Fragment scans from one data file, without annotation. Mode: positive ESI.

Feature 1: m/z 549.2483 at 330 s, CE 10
79.958	1
125.031	1
196.061	1
218.043	1
237.160	1
317.814	1
366.299	1
381.922	1
411.834	1
514.724	1
549.247	100

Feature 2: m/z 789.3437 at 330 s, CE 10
85.973	4
90.959	4
105.131	3
109.928	4
112.026	4
174.093	4
218.042	16
249.104	4
256.789	4
274.092	100
275.096	6
292.103	72
293.105	5
303.095	10
323.335	4
348.754	4
417.222	12
417.723	4
446.828	4
498.248	22
562.770	6
589.890	4
643.797	20
644.297	9
789.344	12

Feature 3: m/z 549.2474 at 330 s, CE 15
67.979	1
85.093	1
95.016	1
166.111	2
207.013	2
229.119	11
239.203	1
254.258	2
257.150	2
268.982	2
269.955	2
399.188	14
400.191	2
425.040	2
483.718	9
513.728	4
549.247	100

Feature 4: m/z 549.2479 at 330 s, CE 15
50.902	2
52.958	3
64.053	2
70.065	3
89.868	3
165.173	3
229.119	12
285.794	2
291.013	2
294.998	3
304.759	2
346.049	3
393.868	3
399.188	16
415.876	3
448.316	2
483.719	10
504.470	3
511.103	2
529.744	2
549.248	100

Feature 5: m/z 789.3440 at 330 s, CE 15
82.063	4
159.921	4
167.033	4
190.798	3
204.087	15
218.042	13
256.082	4
271.076	3
274.092	100
275.096	4
284.872	3
292.103	49
302.332	3
303.096	9
355.675	3
359.920	3
396.377	4
400.942	3
417.221	15
417.724	4
475.770	3
489.238	4
498.249	5
583.455	4
625.205	3
631.774	4

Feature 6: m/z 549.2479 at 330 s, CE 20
70.065	22
86.060	3
103.878	3
111.852	3
155.082	3
157.098	4
185.093	12
229.119	88
230.122	7
268.129	4
286.140	5
297.705	3
370.308	3
371.967	4
399.188	63
400.192	12
435.193	9
435.780	3
448.200	6
448.702	6
451.045	5
469.722	4
483.719	45
484.220	10
513.730	20
514.231	8
540.245	4
549.248	100

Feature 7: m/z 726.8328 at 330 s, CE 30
58.061	38
70.061	14
86.056	29
116.067	12
171.073	26
173.089	33
201.084	40
240.095	23
250.177	17
258.105	53
286.137	36
300.116	29
317.143	31
327.127	40
345.138	70
383.154	12
383.190	43
400.030	9
469.731	31
470.232	12
502.112	42
503.115	11
554.766	100
555.267	48
555.769	9
598.283	11
683.316	9
726.833	24

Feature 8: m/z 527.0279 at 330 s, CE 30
121.028	15
208.028	4
226.038	6
234.007	16
252.018	100
253.021	6
270.028	52
271.032	3
274.953	3
331.974	9
349.985	17
354.028	16
359.091	20
372.039	5
385.071	6
429.060	28
430.064	4
447.071	5

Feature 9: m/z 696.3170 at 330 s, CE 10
102.908	3
107.873	3
138.107	3
144.925	3
172.919	3
196.059	3
257.016	3
274.091	6
292.103	3
347.192	3
449.500	3
550.271	21
629.188	3
630.711	3
696.319	100

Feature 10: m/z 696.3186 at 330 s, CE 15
59.050	3
61.029	3
61.051	3
84.115	3
185.036	3
218.042	10
226.258	3
232.147	3
245.719	2
274.092	3
293.365	2
303.097	3
312.151	2
313.964	3
329.874	2
347.192	11
431.214	4
442.372	3
494.186	3
502.402	3
538.380	3
550.272	22
565.010	3
583.913	2
617.078	3
684.826	3
690.646	3
696.318	100

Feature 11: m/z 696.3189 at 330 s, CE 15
85.880	4
98.935	4
101.028	6
127.880	6
133.985	4
173.061	4
228.749	5
236.867	3
242.188	3
274.092	19
292.103	7
293.105	6
303.017	5
347.193	7
377.012	5
396.965	6
550.273	19
558.354	5
573.254	6
573.810	6
588.708	5
611.995	5
626.539	6
629.774	5
696.319	100

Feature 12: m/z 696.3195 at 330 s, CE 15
100.052	3
139.023	3
206.758	6
212.234	4
216.768	6
218.043	35
255.837	6
365.754	6
380.198	6
513.956	7
550.272	7
565.489	7
581.366	7
650.460	6
696.318	100

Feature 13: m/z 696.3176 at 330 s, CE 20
80.991	6
137.080	6
149.821	3
178.050	8
187.108	6
204.086	7
218.043	32
219.045	7
228.135	17
239.216	5
244.129	5
347.193	25
385.410	5
388.932	6
392.711	4
417.209	5
431.214	7
456.966	5
470.287	7
502.571	6
518.970	4
550.272	35
599.506	6
631.610	6
696.319	100

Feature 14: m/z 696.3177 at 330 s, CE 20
104.985	2
105.082	4
129.102	7
137.149	4
187.108	22
218.043	12
239.210	4
244.130	4
274.092	5
282.186	5
347.194	5
438.477	4
458.556	5
458.815	4
502.961	5
507.772	4
509.977	4
550.275	4
580.000	4
690.982	5
696.319	100

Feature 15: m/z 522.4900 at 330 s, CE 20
60.044	4
70.065	100
102.055	4
129.102	4
173.092	5
187.108	30
201.087	5
202.119	10
256.092	5
280.023	3
284.055	4
298.062	4
327.087	4
348.177	5
357.177	7
375.186	15
401.194	4
407.171	3
410.203	6
443.032	4
454.216	11
454.466	10
461.044	5
461.120	4
478.043	3
481.059	4
513.984	4
517.985	5

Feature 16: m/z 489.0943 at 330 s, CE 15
294.041	3
360.053	8
404.047	5
429.061	100
447.072	31
448.032	7

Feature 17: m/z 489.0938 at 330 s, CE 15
294.041	5
360.053	10
404.045	8
429.061	100
447.072	25
448.032	7

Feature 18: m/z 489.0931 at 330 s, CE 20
252.018	4
270.029	3
294.040	5
360.052	21
385.072	4
404.045	4
429.061	100
447.072	34

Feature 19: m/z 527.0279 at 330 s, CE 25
121.028	9
234.007	11
252.018	73
253.021	4
270.028	39
331.974	26
349.985	53
350.988	3
354.028	18
359.091	16
367.996	4
372.039	5
385.071	11
429.060	100
430.064	13
447.071	18

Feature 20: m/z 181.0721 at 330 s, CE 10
181.072	100

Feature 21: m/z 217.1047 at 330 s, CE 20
217.105	100

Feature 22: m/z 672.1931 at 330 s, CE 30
58.061	100
232.167	3
250.178	25
426.211	56
427.214	5

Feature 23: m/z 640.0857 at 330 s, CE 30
121.028	4
127.087	3
134.060	8
218.042	6
224.000	3
267.990	3
300.032	7
318.042	5
344.021	4
357.053	100
361.045	4
375.063	25
388.010	3

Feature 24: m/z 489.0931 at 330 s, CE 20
178.225	7
252.018	3
294.040	10
360.052	17
385.071	5
404.047	3
429.061	100
447.071	34

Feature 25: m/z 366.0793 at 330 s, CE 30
58.063	4
123.043	9
138.053	4
190.010	6
190.046	100
190.085	3
191.050	4
191.105	7
226.038	4
245.033	6
261.039	4
270.028	4

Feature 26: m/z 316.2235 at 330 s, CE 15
100.076	2
200.128	1
252.018	3
252.084	1
260.197	1
270.029	2
290.046	1
291.045	1
298.140	2
316.223	100

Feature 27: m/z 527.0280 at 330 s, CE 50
121.028	59
176.986	4
179.001	8
190.017	3
194.996	6
197.012	16
208.028	63
209.031	3
213.007	4
215.022	3
226.038	100
227.042	5
234.007	8
244.049	15
252.018	52
270.028	38
274.953	5
328.049	5

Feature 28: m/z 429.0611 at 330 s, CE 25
121.029	3
208.028	19
226.039	31
234.008	13
244.050	4
252.018	100
270.029	69
328.050	6
341.081	6
354.029	17
359.092	33
372.039	7
377.103	5
385.071	7
429.061	25

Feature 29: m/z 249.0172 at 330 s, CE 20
170.995	8
179.000	5
179.996	64
180.991	20
191.996	28
193.123	8
195.991	25
198.006	100
205.016	11
207.991	11
208.029	37
210.006	32
214.001	3
219.007	57
219.991	7
221.022	10
224.001	8
226.001	29
226.039	86
237.017	13
244.012	6
244.050	16
249.018	10

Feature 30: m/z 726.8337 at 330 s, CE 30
70.064	28
86.059	59
116.070	26
127.086	9
143.081	11
155.081	10
171.076	48
173.091	69
188.102	9
201.086	70
230.113	12
240.097	44
258.108	100
286.139	64
299.134	12
300.118	52
309.119	11
317.145	50
327.129	62
345.140	98
346.143	11
383.156	20
383.192	67
384.195	10
440.214	9
469.732	18
554.766	23
555.268	12

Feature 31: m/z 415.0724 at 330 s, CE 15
239.090	2
327.093	1
345.112	2
363.123	1
371.082	8
415.072	100

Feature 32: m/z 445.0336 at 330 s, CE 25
121.029	4
134.060	10
224.001	5
267.991	3
300.032	8
318.043	4
326.011	10
339.043	4
344.022	4
357.054	100
375.064	23

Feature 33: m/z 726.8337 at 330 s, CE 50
60.044	6
68.049	12
70.064	72
84.080	13
86.059	100
116.070	23
127.086	23
129.101	13
143.081	30
155.081	14
171.076	51
173.091	48
183.076	6
185.091	4
186.123	7
188.102	4
189.086	4
201.086	25
213.086	12
230.113	9
240.097	23
258.108	22
268.129	5
270.108	13
286.139	27
327.129	5
383.156	5
383.192	13

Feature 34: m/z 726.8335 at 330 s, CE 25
70.064	5
86.059	12
116.070	7
171.076	11
173.091	21
201.086	26
240.097	12
258.108	32
286.139	29
299.134	4
300.118	22
309.119	4
317.145	28
327.129	35
328.133	4
345.140	100
346.143	11
383.156	7
383.192	29
384.195	4
440.213	5
469.732	6
554.767	26
555.268	13
726.833	16

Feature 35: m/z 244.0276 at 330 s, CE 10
164.071	27
244.028	100

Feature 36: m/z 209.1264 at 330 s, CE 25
70.065	1
84.081	1
121.029	1
122.060	1
131.049	1
148.112	1
149.060	1
157.992	1
158.988	1
163.076	1
181.097	1
191.118	1
209.126	100

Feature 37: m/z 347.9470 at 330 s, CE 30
121.028	96
122.032	5
137.059	3
172.072	3
205.990	5
221.985	4
224.000	100
225.003	7
242.011	4

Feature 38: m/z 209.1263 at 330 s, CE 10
209.043	4
209.126	100

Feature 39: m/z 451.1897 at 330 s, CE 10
182.117	1
451.190	100

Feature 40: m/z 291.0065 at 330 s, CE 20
121.029	3
205.990	5
224.001	100
226.999	19
227.072	9
242.011	6
245.010	3
247.017	44
250.015	21
268.026	3

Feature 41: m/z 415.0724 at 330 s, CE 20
121.029	1
239.090	4
327.092	8
345.112	4
363.124	2
371.082	37
387.076	1
415.072	100

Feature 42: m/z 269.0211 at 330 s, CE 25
121.029	8
121.989	3
134.061	9
146.984	4
168.994	38
169.978	17
171.993	14
180.994	25
187.004	35
187.988	14
199.004	12
208.989	8
209.133	3
226.015	11
226.999	100
244.026	60
245.010	22
269.021	4

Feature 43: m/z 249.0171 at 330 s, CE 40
56.965	10
57.070	4
103.964	11
116.964	6
121.029	19
122.060	21
134.060	17
140.985	34
151.007	4
152.985	9
166.979	4
168.980	100
169.017	15
169.988	20
170.995	36
179.996	10
180.991	74
186.990	56
187.028	7
190.018	21
191.995	9
195.991	48
198.006	14
208.029	39
210.006	7
214.001	4
226.039	65
244.050	11

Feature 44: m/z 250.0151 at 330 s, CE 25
121.029	7
122.060	5
134.060	13
153.983	4
169.977	16
170.985	13
171.993	46
176.964	7
180.993	81
187.988	11
192.993	4
196.988	7
199.004	35
205.990	4
211.003	3
226.039	4
226.999	100
232.009	5
245.010	14
250.018	18

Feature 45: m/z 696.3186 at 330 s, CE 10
218.042	2
274.092	1
347.192	1
550.273	10
696.318	100

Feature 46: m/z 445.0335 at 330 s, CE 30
121.029	11
134.060	43
224.001	24
267.991	3
300.032	28
318.043	12
326.011	27
339.043	11
344.022	13
357.053	100
373.048	3
375.064	39

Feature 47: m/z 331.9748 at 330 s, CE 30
85.028	3
121.028	100
122.031	5
130.966	3
157.083	52
176.986	10
194.996	7
208.028	18
224.000	20
226.038	23
228.900	4
234.007	6
252.018	41
256.942	6
270.028	19
274.953	14

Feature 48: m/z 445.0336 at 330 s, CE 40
121.029	23
134.060	100
146.060	3
205.990	8
224.001	82
242.011	6
268.990	4
282.022	4
287.000	3
300.032	21
318.043	9
326.011	31
339.043	9
344.022	10
357.054	14
375.064	7

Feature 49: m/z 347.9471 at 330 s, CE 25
121.028	86
122.032	5
137.059	4
171.063	4
205.990	4
224.000	100
225.003	7
242.011	6
267.990	9

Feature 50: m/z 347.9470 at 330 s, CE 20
121.028	82
122.032	5
137.059	5
205.990	5
224.000	100
225.003	7
242.011	4
249.980	3
267.990	35
268.993	3
292.003	4
303.018	3

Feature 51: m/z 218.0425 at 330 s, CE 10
217.993	1
218.042	100
218.082	4
218.108	29

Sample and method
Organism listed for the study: Homo sapiens
Data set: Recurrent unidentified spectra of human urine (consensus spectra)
